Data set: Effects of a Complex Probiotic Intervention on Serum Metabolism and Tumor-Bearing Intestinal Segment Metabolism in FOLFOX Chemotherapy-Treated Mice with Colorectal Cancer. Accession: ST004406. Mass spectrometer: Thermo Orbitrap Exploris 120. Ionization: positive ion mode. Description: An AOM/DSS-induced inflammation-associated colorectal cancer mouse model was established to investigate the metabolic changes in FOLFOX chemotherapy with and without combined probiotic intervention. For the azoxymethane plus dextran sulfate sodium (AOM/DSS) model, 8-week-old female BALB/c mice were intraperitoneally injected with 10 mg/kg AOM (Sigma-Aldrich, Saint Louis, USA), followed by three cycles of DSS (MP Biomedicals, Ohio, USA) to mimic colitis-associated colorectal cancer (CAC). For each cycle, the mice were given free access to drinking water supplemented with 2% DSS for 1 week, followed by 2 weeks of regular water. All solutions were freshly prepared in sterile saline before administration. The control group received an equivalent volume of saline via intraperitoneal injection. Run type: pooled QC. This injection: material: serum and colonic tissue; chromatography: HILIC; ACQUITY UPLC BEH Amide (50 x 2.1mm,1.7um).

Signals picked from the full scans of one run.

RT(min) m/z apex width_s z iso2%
1.76 526.328 5.1e5 5 - -
1.76 120.086 3.4e5 3 - -
1.76 562.334 3.3e5 4 - -
1.76 1087.669 3.3e5 4 - -
1.76 713.497 2.9e5 4 - -
1.76 540.331 2.5e5 4 - -
1.77 1023.676 2.6e6 3 1 -
1.77 530.324 2.3e6 5 1 -
1.77 528.308 1.5e6 6 1 -
1.77 1007.643 1.5e6 4 1 -
1.77 969.665 1.4e6 4 1 -
1.77 1009.656 1.1e6 4 1 -
1.77 538.397 9.3e5 3 - -
1.77 148.075 8.5e5 5 - -
1.77 957.666 8.0e5 3 - -
1.77 955.651 7.3e5 3 - -
1.77 1027.705 6.0e5 4 - -
1.77 200.996 5.5e5 26 - -
1.77 309.090 4.8e5 6 - -
1.77 548.275 3.9e5 5 - -
1.77 366.264 3.3e5 5 - -
1.77 1033.657 2.9e5 3 - -
1.77 376.222 2.9e5 5 - -
1.77 199.107 2.6e5 14 - -
1.78 1001.690 2.1e6 4 1 -
1.78 602.417 9.8e5 5 1 -
1.78 953.633 6.8e5 3 - -
1.78 831.692 6.4e5 5 1 -
1.78 558.322 5.7e5 5 - -
1.78 991.613 4.9e5 3 - -
1.78 546.304 4.7e5 4 - -
1.78 661.527 4.1e5 3 - -
1.78 628.434 3.5e5 4 - -
1.78 561.314 3.4e5 4 - -
1.78 512.309 3.3e5 5 - -
1.78 106.632 3.2e5 3 - -
1.78 949.599 3.0e5 3 - -
1.78 564.247 2.7e5 5 - -
1.79 542.323 2.6e6 5 1 -
1.79 707.435 1.7e6 3 1 -
1.79 301.284 1.7e6 4 - -
1.79 604.432 1.4e6 6 1 -
1.79 594.450 1.4e6 4 1 -
1.79 829.678 8.0e5 4 - -
1.79 627.533 8.0e5 5 1 -
1.79 887.564 7.2e5 4 - -
1.79 965.595 6.9e5 3 1 50
1.79 120.087 5.4e5 3 - -
1.79 951.614 5.4e5 3 - -
1.79 1005.628 4.5e5 5 - -
1.79 103.069 3.5e5 3 - -
1.79 909.544 3.5e5 3 - -
1.79 547.306 2.8e5 3 - -
1.79 104.851 2.7e5 3 - -
1.79 537.403 2.7e5 3 - -
1.79 559.297 2.7e5 3 - -
1.80 999.676 2.2e6 4 1 -
1.80 228.098 1.8e6 5 - -
1.80 983.641 1.7e6 5 1 -
1.80 975.676 1.7e6 5 1 18
1.80 592.434 1.6e6 4 1 -
1.80 481.312 1.5e6 6 - -
1.80 455.188 1.5e6 3 - -
1.80 981.622 1.0e6 4 1 -
1.80 989.599 7.7e5 3 - -
1.80 476.313 7.5e5 6 - -
1.80 598.386 7.2e5 5 - -
1.80 566.309 6.1e5 3 - -
1.80 691.404 5.1e5 3 - -
1.80 510.391 3.9e5 3 - -
1.80 116.079 3.8e5 3 - -
1.80 733.556 2.9e5 8 - -
1.80 89.034 2.7e5 20 - -
1.82 600.401 3.2e6 5 1 -
1.82 925.603 1.9e6 4 1 -
1.82 979.604 1.4e6 4 1 -
1.82 516.299 1.3e6 5 1 -
1.82 566.418 1.3e6 4 1 -
1.82 915.619 1.1e6 3 1 -
1.82 941.635 9.0e5 3 - -
1.82 498.288 8.4e5 5 - -
1.82 500.254 5.7e5 5 - -
1.82 100.179 5.0e5 3 - -
1.82 184.078 3.3e5 7 - -
1.82 155.009 2.4e5 5 - -
1.83 594.484 2.1e6 4 - -
1.83 957.626 1.6e6 3 1 -
1.83 745.585 1.3e6 4 - -
1.83 362.113 8.1e5 5 - -
1.83 446.301 4.9e5 6 - -
1.83 923.583 4.8e5 3 - -
1.83 254.117 2.7e5 5 - -
1.84 574.386 3.5e6 5 1 -
1.84 987.676 3.3e6 4 1 -
1.84 836.543 3.3e6 4 1 -
1.84 899.587 3.0e6 4 1 -
1.84 953.588 2.2e6 3 1 18
1.84 933.629 2.1e6 3 1 19
1.84 889.603 1.4e6 3 - -
1.84 564.403 1.0e6 4 - -
1.84 484.279 9.6e5 4 - -
1.84 492.307 9.1e5 11 - -
1.84 747.601 6.0e5 6 1 -
1.84 939.580 5.8e5 3 - -
1.84 751.462 5.6e5 3 - -
1.84 582.376 5.5e5 3 - -
1.84 596.371 4.6e5 4 - -
1.84 474.295 4.6e5 5 - -
1.84 109.575 4.4e5 3 - -
1.84 990.693 4.2e5 3 - -
1.84 554.254 4.2e5 5 - -
1.84 606.484 4.2e5 3 - -
1.84 1013.691 3.7e5 3 - -
1.84 111.091 2.8e5 32 - -
1.84 701.522 2.8e5 5 - -
1.84 70.065 2.7e5 31 - -
1.85 590.454 3.0e6 4 1 -
1.85 717.554 2.4e6 5 1 -
1.85 985.657 1.6e6 6 1 -
1.85 840.574 9.1e5 4 1 -
1.85 97.288 7.3e5 3 - -
1.85 897.570 7.0e5 3 - -
1.85 588.437 6.0e5 4 - -
1.85 382.259 5.9e5 5 - -
1.85 498.414 5.8e5 4 - -
1.85 588.343 5.5e5 3 - -
1.85 328.248 5.5e5 8 - -
1.85 562.387 4.8e5 4 - -
1.85 834.526 4.4e5 5 - -
1.85 689.522 3.7e5 3 - -
1.85 785.586 2.7e5 6 - -
1.86 959.643 3.5e6 5 1 -
1.86 492.367 1.9e6 4 1 -
1.86 578.453 1.6e6 4 1 -
1.86 878.572 1.3e6 3 - -
1.86 873.570 1.1e6 3 - -
1.86 880.589 1.0e6 3 - -
1.86 1073.749 8.1e5 3 - -
1.86 316.248 6.5e5 4 - -
1.86 808.512 6.2e5 3 - -
1.86 810.527 4.6e5 4 - -
1.86 315.108 3.7e5 8 - -
1.86 576.435 3.4e5 3 - -
1.86 490.293 3.4e5 3 - -
1.86 494.382 3.0e5 4 - -
1.87 790.557 2.8e6 3 1 -
1.87 582.424 2.5e6 4 1 -
1.87 788.544 2.3e6 3 1 -
1.87 534.354 1.2e6 3 - -
1.87 947.646 1.0e6 3 - -
1.87 854.570 9.0e5 3 - -
1.87 490.351 8.1e5 5 - -
1.87 552.438 7.8e5 3 - -
1.87 1071.731 7.7e5 3 - -
1.87 131.094 7.3e5 4 - -
1.87 386.289 6.6e5 4 - -
1.87 602.349 6.6e5 3 - -
1.87 650.461 5.1e5 5 - -
1.87 80.177 4.8e5 3 - -
1.87 586.328 4.3e5 3 - -
1.87 586.421 4.1e5 3 - -
1.87 1039.667 2.9e5 7 - -
1.88 562.422 3.4e6 4 1 -
1.88 353.232 2.8e6 5 1 -
1.88 1043.701 1.9e6 3 1 -
1.88 454.293 1.1e6 3 - -
1.88 472.399 1.1e6 4 1 -
1.88 580.409 9.4e5 3 - -
1.88 335.221 5.7e5 5 - -
1.88 1069.715 5.5e5 3 - -
1.88 523.410 4.6e5 3 - -
1.89 554.360 3.4e6 5 1 -
1.89 466.352 2.6e6 4 1 -
1.89 732.394 1.5e6 4 1 -
1.89 532.338 7.9e5 4 - -
1.89 227.139 5.4e5 8 - -
1.90 237.123 2.7e6 3 - -
1.90 314.145 1.3e6 4 - -
1.90 380.131 1.1e6 13 - -
1.90 505.203 1.0e6 3 - -
1.90 327.140 9.7e5 3 - -
1.90 342.177 8.4e5 3 - -
1.90 314.232 7.9e5 6 - -
1.90 786.401 7.1e5 3 - -
1.90 480.380 6.6e5 3 - -
1.90 558.391 5.6e5 3 - -
1.91 438.319 1.4e6 3 1 -
1.91 764.420 1.4e6 3 - -
1.91 1016.673 1.1e6 3 - -
1.91 1031.738 1.0e6 3 1 -
1.91 1029.722 1.0e6 3 - -
1.91 558.296 9.2e5 5 - -
1.91 574.316 6.0e5 3 - -
1.91 119.035 3.9e5 5 - -
1.93 554.392 2.6e6 4 - -
1.93 293.078 2.2e6 14 - -
1.93 506.323 1.8e6 5 1 -
1.93 138.043 1.7e6 6 - -
1.93 295.165 1.4e6 3 - -
1.93 124.086 1.3e6 3 - -
1.93 302.207 1.0e6 4 - -
1.93 479.333 1.0e6 5 - -
1.93 125.575 9.3e5 3 - -
1.93 496.628 9.3e5 3 - -
1.93 772.385 6.4e5 4 - -
1.93 606.369 5.0e5 11 2 -
1.93 83.379 4.5e5 3 - -
1.93 384.274 4.3e5 3 - -
1.94 504.307 3.0e6 5 1 -
1.94 987.675 2.0e6 3 1 -
1.94 520.281 1.8e6 5 1 -
1.94 127.097 9.1e5 11 - -
1.94 312.216 7.1e5 3 - -
1.94 170.117 7.0e5 7 - -
1.94 770.371 4.8e5 3 - -
1.94 808.584 3.0e5 7 - -
1.94 310.045 2.7e5 13 - -
1.95 267.134 2.1e6 4 - -
1.95 516.306 1.3e6 3 - -
1.95 532.279 1.2e6 4 - -
1.95 566.428 7.2e5 3 - -
1.95 985.656 6.3e5 3 - -
1.96 989.733 3.1e6 2 1 -
1.96 275.142 2.2e6 3 - -
1.96 528.342 1.7e6 3 - -
1.96 977.693 1.7e6 2 - -
1.96 285.082 1.5e6 6 - -
1.96 377.145 1.3e6 5 - -
1.96 485.235 1.2e6 3 - -
1.96 120.102 1.0e6 19 - -
1.96 516.340 8.2e5 3 - -
1.96 153.040 7.2e5 3 - -
1.96 532.318 6.5e5 3 - -
1.96 138.054 4.3e5 7 - -
1.96 735.571 3.3e5 6 - -
1.96 300.217 2.5e5 3 - -
1.97 722.373 3.3e6 3 1 -
1.97 935.646 2.8e6 2 - -
1.97 736.424 1.8e6 3 1 -
1.97 492.344 1.7e6 3 - -
1.97 544.316 1.3e6 3 - -
1.97 540.413 9.3e5 3 - -
1.97 120.591 8.1e5 3 - -
1.97 512.372 7.8e5 3 - -
1.97 973.697 7.7e5 3 - -
1.97 188.128 6.8e5 6 - -
1.97 772.423 6.2e5 3 - -
1.97 395.289 2.9e5 3 - -
1.97 315.134 2.8e5 5 - -
1.98 947.685 3.6e6 3 - -
1.98 919.611 2.7e6 3 1 -
1.98 476.275 2.2e6 3 1 -
1.98 931.652 1.5e6 2 - -
1.98 490.291 1.5e6 3 - -
1.98 492.250 1.5e6 3 - -
1.98 560.336 1.3e6 3 - -
1.98 949.699 1.3e6 3 - -
1.98 124.039 8.9e5 3 - -
1.98 332.096 6.7e5 10 - -
1.98 310.201 6.2e5 3 - -
1.98 510.356 5.6e5 9 - -
1.98 313.122 2.4e5 6 - -
1.99 518.300 3.6e6 3 1 -
1.99 490.327 2.6e6 4 1 -
1.99 506.301 1.8e6 4 - -
1.99 402.321 1.0e6 3 - -
1.99 628.382 5.6e5 9 2 -
2.00 452.312 2.5e6 4 1 -
2.00 288.217 2.0e6 3 - -
2.00 905.636 1.2e6 3 - -
2.00 538.386 9.0e5 3 - -
2.00 650.395 8.1e5 6 2 -
2.00 358.259 5.7e5 4 - -
2.00 486.294 5.0e5 4 - -
2.00 732.393 3.6e5 3 - -
2.00 171.055 3.3e5 13 - -
2.00 903.620 2.8e5 3 - -
2.01 492.285 3.3e6 3 1 -
2.01 478.269 3.3e6 3 1 8
2.01 708.394 2.9e6 3 1 -
2.01 879.619 1.6e6 3 - -
2.01 422.303 9.1e5 3 - -
2.01 404.142 8.8e5 9 1 -
2.01 289.150 7.9e5 4 - -
2.01 554.418 7.3e5 3 - -
2.01 730.376 6.4e5 3 - -
2.01 294.070 5.6e5 13 - -
2.01 357.117 5.1e5 3 - -
2.01 474.298 4.3e5 3 - -
2.01 315.109 4.0e5 20 - -
2.01 174.098 3.1e5 3 - -
2.01 111.092 3.0e5 28 - -
2.01 397.270 2.9e5 3 - -
2.01 538.349 2.7e5 3 - -
2.01 382.147 2.6e5 7 - -
2.01 352.115 2.6e5 5 - -
2.01 702.436 2.5e5 5 - -
2.02 127.098 1.6e6 5 - -
2.02 198.062 1.2e6 3 - -
2.02 672.408 7.2e5 9 2 -
2.02 552.402 5.6e5 3 - -
2.02 402.206 4.5e5 4 - -
2.02 196.080 4.5e5 5 - -
2.02 426.261 4.5e5 3 - -
2.02 500.251 3.8e5 3 - -
2.02 484.277 3.5e5 3 - -
2.02 158.012 3.0e5 7 - -
2.02 410.290 2.9e5 5 - -
2.02 280.069 2.6e5 7 - -
2.02 294.091 2.5e5 9 - -
2.02 181.133 2.5e5 20 - -
2.02 343.101 2.5e5 3 - -
2.04 426.298 2.1e6 3 1 -
2.04 128.143 7.3e5 23 - -
2.04 162.066 3.9e5 18 - -
2.04 374.229 3.6e5 3 - -
2.04 186.112 3.5e5 4 - -
2.05 332.218 1.2e6 7 1 -
2.05 258.108 9.0e5 4 - -
2.05 286.201 8.4e5 5 1 -
2.05 172.083 3.2e5 5 - -
2.05 526.189 2.7e5 3 - -
2.06 412.282 1.8e6 3 1 -
2.06 526.387 8.4e5 3 - -
2.06 374.290 5.8e5 3 - -
2.06 302.207 4.8e5 3 - -
2.06 102.102 4.2e5 3 - -
2.06 392.022 4.1e5 9 - -
2.06 376.047 3.1e5 8 - -
2.07 540.366 1.8e6 3 1 -
2.07 512.371 1.1e6 3 1 -
2.07 113.071 3.7e5 22 - -
2.07 385.343 3.5e5 3 - -
2.07 100.112 2.8e5 8 - -
2.08 344.243 1.8e6 3 1 -
2.08 273.048 9.4e5 4 - -
2.08 166.086 8.3e5 5 - -
2.08 257.074 5.4e5 5 - -
2.08 382.259 2.8e5 4 - -
2.08 130.159 2.7e5 30 - -
2.08 184.144 2.6e5 12 - -
2.08 177.066 2.4e5 18 - -
2.09 274.201 2.6e6 3 1 -
2.09 108.055 2.4e6 15 - -
2.09 160.133 2.2e6 4 1 -
2.09 310.174 1.0e6 3 - -
2.09 326.148 9.5e5 3 - -
2.09 383.327 8.5e5 3 - -
2.09 70.029 6.8e5 15 - -
2.09 694.422 6.1e5 9 2 -
2.09 97.040 4.5e5 18 - -
2.09 213.160 3.6e5 3 - -
2.09 457.204 3.6e5 3 - -
2.09 121.065 3.4e5 3 - -
2.09 138.091 3.1e5 3 - -
2.10 426.322 2.8e6 4 1 -
2.10 152.057 2.6e6 5 1 -
2.10 349.097 2.5e6 3 1 -
2.10 393.225 1.7e6 4 1 -
2.10 316.309 1.7e6 2 2 -
2.10 107.049 7.7e5 20 - -
2.10 409.199 7.7e5 3 - -
2.10 335.222 6.8e5 8 1 -
2.10 298.114 5.5e5 4 - -
2.10 129.066 5.0e5 19 - -
2.10 190.012 4.1e5 4 - -
2.10 317.211 4.0e5 9 - -
2.10 174.038 4.0e5 4 - -
2.10 166.072 3.8e5 3 - -
2.10 146.092 3.6e5 5 - -
2.10 699.358 3.5e5 4 - -
2.10 677.376 3.2e5 4 1 -
2.10 373.274 3.0e5 4 - -
2.10 316.042 2.9e5 13 - -
2.10 345.177 2.9e5 6 - -
2.10 355.263 2.8e5 4 - -
2.10 367.159 2.7e5 6 - -
2.10 532.229 2.7e5 5 - -
2.10 834.607 2.6e5 3 - -
2.11 88.112 3.7e6 9 - -
2.11 512.335 2.6e6 3 1 -
2.11 293.059 2.1e6 4 1 -
2.11 342.239 1.0e6 5 1 -
2.11 331.015 6.5e5 3 - -
2.11 716.435 6.0e5 11 2 -
2.11 315.041 4.6e5 3 - -
2.11 110.071 4.1e5 22 - -
2.11 370.259 2.7e5 3 - -
2.11 168.065 2.5e5 20 - -
2.12 381.311 3.6e5 3 - -
2.12 216.113 3.5e5 4 - -
2.12 149.071 3.2e5 28 - -
2.12 306.060 2.6e5 3 - -
2.14 127.098 3.0e6 3 - -
2.14 163.050 1.3e6 28 1 -
2.14 148.039 5.0e5 20 - -
2.14 113.046 4.8e5 10 - -
2.14 268.104 4.3e5 11 - -
2.14 87.055 4.1e5 22 - -
2.14 362.207 3.9e5 4 - -
